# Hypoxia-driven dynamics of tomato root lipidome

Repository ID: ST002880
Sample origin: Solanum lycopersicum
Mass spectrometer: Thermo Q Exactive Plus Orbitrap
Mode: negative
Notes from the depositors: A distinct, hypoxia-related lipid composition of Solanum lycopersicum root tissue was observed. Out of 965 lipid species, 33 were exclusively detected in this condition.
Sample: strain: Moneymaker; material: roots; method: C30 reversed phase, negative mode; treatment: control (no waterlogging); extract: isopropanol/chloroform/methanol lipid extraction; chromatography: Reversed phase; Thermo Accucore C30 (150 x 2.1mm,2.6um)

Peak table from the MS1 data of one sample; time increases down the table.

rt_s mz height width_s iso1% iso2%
1466 164.895 9.0e4 24 - -
1466 118.935 7.9e4 24 - -
1466 161.893 7.4e4 24 - -
1466 911.683 6.8e4 8 - -
1466 200.858 6.0e4 22 - -
1466 180.883 5.7e4 22 - -
1466 124.990 5.6e4 25 - -
1466 173.868 5.0e4 13 - -
1466 102.931 5.0e4 22 - -
1466 194.878 4.9e4 16 - -
1467 222.878 4.2e5 21 - -
1467 113.023 2.8e5 10 - -
1467 216.879 2.4e5 23 - -
1467 224.880 2.1e5 21 - -
1467 100.925 1.8e5 25 - -
1467 221.879 1.6e5 24 - -
1467 916.702 1.5e5 8 71 24
1467 160.892 1.3e5 24 - -
1467 184.889 1.1e5 24 - -
1467 186.887 8.1e4 21 - -
1467 192.890 7.7e4 21 - -
1467 290.866 7.5e4 24 - -
1467 206.883 6.7e4 25 - -
1467 209.850 6.6e4 21 - -
1467 196.879 6.4e4 13 - -
1467 332.827 6.3e4 6 - -
1467 189.888 6.2e4 24 - -
1467 157.900 6.1e4 21 - -
1467 210.916 6.0e4 24 - -
1467 236.930 5.6e4 26 - -
1467 336.856 5.3e4 23 - -
1467 128.927 4.8e4 25 - -
1467 806.650 4.8e4 6 - -
1469 134.894 2.5e5 24 - -
1469 142.928 1.9e5 25 - -
1469 738.663 1.5e5 8 45 -
1470 127.039 8.5e4 8 - -
1470 136.891 8.1e4 21 - -
1470 176.913 6.3e4 15 - -
1472 112.945 2.1e5 20 - -
1472 160.973 2.0e5 25 - -
1472 371.224 1.2e5 25 22 -
1472 353.213 1.1e5 25 36 -
1472 212.849 1.1e5 19 - -
1472 112.998 9.6e4 22 - -
1472 148.938 9.6e4 111 - -
1472 113.025 8.5e4 13 - -
1472 210.849 6.6e4 16 - -
1472 206.850 6.5e4 21 - -
1474 383.260 4.6e5 25 33 -
1474 415.224 2.4e5 26 26 -
1474 793.656 9.4e4 6 54 -
1474 839.663 5.9e4 8 - -
1475 156.980 3.8e5 25 - -
1475 597.189 2.3e5 13 - -
1475 437.206 1.8e5 24 33 -
1475 101.923 5.3e4 24 - -
1477 926.687 9.9e4 8 64 -
1477 644.182 5.7e4 25 34 -
1477 768.673 5.3e4 10 40 -
1478 113.925 3.2e5 24 - -
1478 551.199 2.9e5 13 26 -
1478 117.918 1.8e5 25 - -
1478 118.926 1.4e5 24 - -
1478 407.169 1.1e5 24 - -
1478 173.926 7.0e4 24 - -
1478 158.968 5.5e4 18 - -
1478 583.137 5.0e4 23 - -
1478 101.940 4.9e4 25 - -
1480 997.749 1.4e5 6 42 -
1480 248.961 1.3e5 11 - -
1480 131.915 1.2e5 24 - -
1480 160.918 1.1e5 24 - -
1480 299.919 9.4e4 24 - -
1480 598.192 8.0e4 24 - -
1480 726.663 8.0e4 8 62 -
1480 271.016 5.2e4 13 - -
1482 193.931 6.0e4 9 - -
1482 845.652 5.0e4 6 - -
1483 146.923 4.0e5 206 - -
1485 127.039 8.0e4 7 - -
1486 738.663 3.2e5 8 51 16
1487 817.652 5.0e4 7 49 -
1488 112.998 8.3e4 16 - -
1490 828.650 3.7e5 7 50 15
1491 112.980 2.5e5 9 - -
1491 158.892 6.5e4 7 - -
1493 551.199 4.1e5 17 25 -
1493 113.925 2.9e5 20 - -
1493 942.718 2.5e5 8 70 18
1493 597.189 2.4e5 17 42 17
1493 147.920 2.3e5 194 - -
1493 133.922 2.3e5 20 12 -
1493 188.887 1.2e5 7 - -
1493 643.179 9.6e4 17 46 -
1493 885.683 8.3e4 9 - -
1493 340.860 7.8e4 21 - -
1493 164.895 7.7e4 19 - -
1493 134.921 6.8e4 22 - -
1493 193.931 6.4e4 15 - -
1493 158.968 5.1e4 24 - -
1493 234.929 4.7e4 20 - -
1495 222.878 4.4e5 19 - -
1495 138.019 3.1e5 95 - -
1495 342.855 2.0e5 17 - -
1495 117.918 1.8e5 22 - -
1495 224.880 1.8e5 18 - -
1495 206.972 6.5e4 27 - -
1495 206.883 5.9e4 19 - -
1495 204.882 5.4e4 16 - -
1495 157.900 5.3e4 19 - -
1496 114.933 2.4e5 20 - -
1496 112.988 2.0e5 26 - -
1496 218.878 1.7e5 18 - -
1496 290.866 1.1e5 16 - -
1496 332.827 7.9e4 13 - -
1496 287.866 7.2e4 15 - -
1496 145.926 4.8e4 19 - -
1496 101.940 4.7e4 20 - -
1498 248.961 4.1e5 15 - -
1498 118.923 3.8e5 15 - -
1498 220.877 3.0e5 18 - -
1498 112.945 2.5e5 27 - -
1498 142.928 1.7e5 20 - -
1498 113.024 1.6e5 8 - -
1498 213.910 1.1e5 15 - -
1498 980.769 9.1e4 6 80 -
1498 161.893 8.3e4 18 - -
1498 210.916 7.6e4 15 - -
1498 284.867 6.6e4 16 - -
1498 329.902 6.5e4 14 - -
1498 257.909 6.4e4 13 - -
1498 397.889 4.9e4 11 - -
1498 292.868 4.8e4 13 - -
1500 117.935 5.5e5 20 - -
1500 117.927 4.7e5 22 - -
1500 112.980 2.8e5 22 - -
1500 112.981 2.4e5 23 - -
1500 162.893 2.1e5 20 - -
1500 221.879 1.9e5 18 - -
1500 184.889 1.2e5 19 - -
1500 271.016 1.2e5 15 - -
1500 188.887 1.2e5 15 - -
1500 258.901 1.1e5 19 - -
1500 183.897 9.2e4 18 - -
1500 319.873 8.4e4 11 - -
1500 251.886 8.3e4 15 - -
1500 288.865 6.9e4 16 - -
1500 294.951 5.9e4 15 - -
1500 200.858 5.9e4 19 - -
1500 194.853 5.4e4 16 - -
1500 322.798 5.3e4 11 - -
1500 173.925 5.1e4 23 - -
1500 289.867 5.1e4 16 - -
1500 335.857 4.9e4 15 - -
1501 145.923 4.2e5 20 10 -
1501 216.879 2.4e5 19 - -
1501 189.921 2.3e5 138 - -
1501 437.206 2.3e5 19 23 -
1501 114.989 1.9e5 28 - -
1501 101.932 1.8e5 20 - -
1501 190.888 1.8e5 18 - -
1501 160.892 1.5e5 19 - -
1501 187.888 1.4e5 18 - -
1501 159.893 1.4e5 20 - -
1501 180.973 1.2e5 17 - -
1501 160.917 1.0e5 21 - -
1501 112.990 9.7e4 20 - -
1501 106.917 9.2e4 252 - -
1501 197.963 8.9e4 15 - -
1501 299.919 8.9e4 16 - -
1501 118.935 8.3e4 20 - -
1501 927.731 8.2e4 8 49 -
1501 192.890 8.0e4 19 - -
1501 193.028 7.3e4 194 - -
1501 336.856 7.2e4 16 - -
1501 111.007 7.1e4 54 - -
1501 186.887 7.1e4 19 - -
1501 236.930 6.8e4 18 - -
1501 158.081 6.6e4 210 - -
1501 583.137 5.6e4 15 - -
1501 196.879 5.6e4 16 - -
1501 119.923 5.5e4 16 - -
1501 241.857 5.4e4 13 - -
1501 211.850 5.0e4 16 - -
1501 173.868 4.9e4 16 - -
1501 196.854 4.8e4 19 - -
1501 243.854 4.7e4 11 - -
1503 156.980 3.5e5 22 - -
1503 113.023 3.1e5 11 - -
1503 219.878 2.8e5 18 - -
1503 235.085 2.0e5 430 - -
1503 100.925 1.7e5 22 - -
1503 407.169 1.5e5 19 - -
1503 156.894 1.4e5 20 - -
1503 130.928 1.1e5 19 - -
1503 127.039 9.6e4 18 - -
1503 237.081 8.6e4 191 - -
1503 112.998 8.5e4 11 - -
1503 180.883 7.1e4 19 - -
1503 189.888 7.1e4 19 - -
1503 170.832 6.9e4 15 - -
1503 100.945 6.1e4 19 - -
1504 212.849 1.6e5 13 - -
1504 206.850 7.1e4 19 - -
1506 134.894 3.0e5 21 - -
1506 209.849 1.0e5 16 - -
1506 210.849 9.9e4 11 - -
1506 136.891 8.8e4 21 - -
1506 208.848 8.0e4 13 - -
1506 214.851 5.1e4 18 - -
1506 180.859 4.9e4 15 - -
1506 214.846 4.8e4 18 - -
1508 696.653 4.7e4 8 - -
1509 752.678 1.3e5 7 56 -
1512 885.684 4.5e5 7 63 19
1513 116.920 3.1e5 5 - -
1513 113.025 5.9e4 6 - -
1514 842.665 7.4e4 7 41 -
1515 112.981 1.8e5 12 - -
1515 859.668 1.7e5 7 64 28
1517 239.060 8.6e4 6 - -
1517 165.040 5.4e4 6 - -
1517 313.079 5.0e4 12 - -
1518 222.031 8.1e4 273 - -
1518 545.495 5.0e4 8 - -
1520 740.679 1.0e5 6 49 -
1520 112.990 9.8e4 234 - -
1520 251.886 9.8e4 23 - -
1521 118.923 3.8e5 24 - -
1521 134.894 2.8e5 10 - -
1521 193.879 6.3e4 19 - -
1523 131.915 1.1e5 131 - -
1523 164.888 4.8e4 23 - -
1525 112.946 2.3e5 31 - -
1525 483.212 5.1e4 27 - -
1526 134.894 2.9e5 15 - -
1526 643.179 8.6e4 23 - -
1526 258.901 8.5e4 76 - -
1528 112.980 2.5e5 21 - -
1528 158.892 7.3e4 30 - -
1530 173.868 5.7e4 21 - -
1530 168.835 5.6e4 19 - -
1531 271.016 1.3e5 21 - -
1531 197.963 1.2e5 13 - -
1531 319.873 8.6e4 10 - -
1531 170.833 8.5e4 21 - -
1531 241.857 7.7e4 11 - -
1531 332.827 6.0e4 19 - -
1531 193.931 5.9e4 18 - -
1531 280.899 5.6e4 10 - -
1531 200.858 5.6e4 58 - -
1531 329.902 5.4e4 23 - -
1533 551.199 3.8e5 21 27 -
1533 597.189 2.7e5 23 35 -
1533 112.981 2.7e5 27 - -
1533 437.206 2.2e5 23 33 -
1533 180.972 1.3e5 23 - -
1533 118.935 7.4e4 23 - -
1533 180.883 6.0e4 24 - -
1533 243.854 5.0e4 11 - -
1533 644.181 4.9e4 21 44 -
1534 113.023 2.6e5 10 - -
1536 885.684 2.7e5 8 61 -
1538 873.683 7.3e4 10 55 -
1541 239.060 2.0e5 6 - -
1541 313.079 1.5e5 6 - -
1541 165.040 1.2e5 10 - -
1541 127.039 1.0e5 35 - -
1541 112.998 9.4e4 31 - -
1541 223.028 7.1e4 10 - -
1541 722.472 5.5e4 10 - -
1541 754.694 4.9e4 6 - -
1546 113.023 2.9e5 18 - -
1546 127.039 1.0e5 60 - -
1546 868.681 9.1e4 6 - -
1547 334.855 5.2e4 15 - -
1549 112.981 2.5e5 26 - -
1550 643.179 8.4e4 26 57 -
1552 145.050 4.2e5 212 - -
1552 899.699 1.3e5 10 73 -
1552 260.917 1.2e5 125 - -
1552 319.873 9.7e4 18 - -
1552 251.886 8.3e4 21 - -
1552 112.998 7.9e4 11 - -
1552 173.868 6.6e4 23 - -
1554 197.963 2.9e5 7 - -
1554 170.833 1.3e5 18 - -
1554 168.835 1.2e5 11 - -
1554 163.839 1.2e5 11 - -
1554 165.837 1.1e5 13 - -
1554 241.857 8.9e4 16 - -
1554 294.951 8.0e4 16 - -
1554 280.899 7.5e4 10 - -
1554 154.973 7.1e4 8 - -
1554 190.859 7.0e4 16 - -
1554 172.829 6.5e4 11 - -
1554 314.097 6.4e4 16 - -
1554 195.025 5.8e4 7 - -
1554 329.902 5.8e4 20 - -
1554 243.854 5.4e4 16 - -
1554 257.909 5.0e4 86 - -
1554 246.853 5.0e4 15 - -
1554 332.827 4.9e4 13 - -
1557 887.699 3.3e5 8 64 -
1557 121.028 3.0e5 139 - -
1557 856.681 7.7e4 6 - -
1557 190.928 4.8e4 215 - -
1559 113.024 1.1e5 8 - -
1560 112.945 2.3e5 19 - -
1560 239.060 9.3e4 6 - -
1560 313.079 8.5e4 10 - -
1562 112.981 2.0e5 15 - -
1562 271.016 1.7e5 20 - -
1563 597.189 2.5e5 21 39 -
1563 112.980 2.2e5 23 - -
1565 101.923 6.1e4 42 - -
1567 174.860 6.8e4 24 - -
1568 134.894 4.5e5 8 - -
1568 210.849 1.9e5 26 - -
1568 208.848 1.3e5 24 - -
1568 211.850 9.7e4 23 - -
1568 180.859 9.2e4 23 - -
1568 196.854 8.2e4 15 - -
1568 135.894 5.0e4 33 - -
1570 209.850 1.8e5 28 - -
1570 145.930 1.6e5 114 - -
1570 136.891 1.4e5 11 - -
1570 214.851 1.2e5 24 - -
1572 206.850 1.8e5 24 - -
1572 214.846 9.0e4 28 - -
1572 193.854 5.9e4 19 - -
1573 212.849 2.7e5 28 - -
1573 882.696 1.0e5 7 - -
1575 113.023 2.8e5 28 - -
1576 239.060 1.0e5 8 - -
1578 913.715 2.8e5 8 61 -
1581 887.700 8.6e4 6 - -
1583 336.856 8.0e4 26 - -
1583 438.210 5.8e4 15 - -
1583 333.856 5.1e4 28 - -
1585 112.988 2.6e5 310 - -
1585 112.945 2.5e5 39 - -
1585 112.980 2.5e5 50 - -
1585 407.169 1.6e5 50 - -
1586 583.137 5.3e4 15 - -
1588 319.873 1.7e5 10 - -
1588 280.899 1.4e5 11 - -
1589 220.877 3.9e5 86 - -
1589 180.972 3.9e5 10 - -
1589 216.879 3.3e5 88 - -
1589 154.973 2.9e5 6 - -
1589 163.839 2.8e5 10 - -
1589 190.888 2.5e5 99 - -
1589 195.025 2.5e5 6 - -
1589 261.914 2.3e5 68 - -
1589 165.837 2.1e5 11 - -
1589 187.888 2.0e5 34 - -
1589 241.857 1.8e5 8 - -
1589 168.835 1.8e5 8 - -
1589 243.854 1.5e5 6 - -
1589 246.853 1.4e5 6 - -
1589 172.829 1.3e5 8 - -
1589 183.897 1.3e5 21 - -
1589 173.868 1.2e5 8 - -
1589 251.885 1.1e5 10 - -
1589 264.935 1.1e5 6 - -
1589 190.859 1.1e5 11 - -
1589 293.050 9.3e4 8 - -
1589 129.878 9.1e4 8 - -
1589 112.998 8.1e4 24 - -
1589 329.902 7.6e4 20 - -
1589 250.847 7.3e4 8 - -
1589 320.060 7.1e4 10 - -
1589 192.856 6.9e4 13 - -
1589 175.866 6.9e4 13 - -
1589 144.027 6.7e4 6 - -
1589 262.912 5.9e4 16 - -
1589 397.889 5.8e4 11 - -
1589 131.875 5.3e4 8 - -
1591 219.878 4.1e5 86 - -
1591 224.880 2.3e5 88 - -
1591 221.879 2.2e5 88 - -
1591 239.060 1.7e5 6 - -
1591 188.887 1.7e5 86 - -
1591 313.079 1.4e5 6 - -
1591 165.040 1.1e5 8 - -
1591 189.888 1.0e5 24 - -
1591 223.028 7.8e4 10 - -
1593 218.878 2.2e5 86 - -
1594 913.715 2.0e5 5 61 -
1599 336.856 8.3e4 24 - -
1604 184.889 1.6e5 86 - -
1604 239.060 1.3e5 10 - -
1604 165.040 8.6e4 8 - -
1604 313.079 8.5e4 5 - -
1606 927.731 1.6e5 11 61 -
1611 112.981 2.4e5 28 - -
1611 643.179 7.5e4 29 - -
1612 915.731 1.7e5 7 66 -
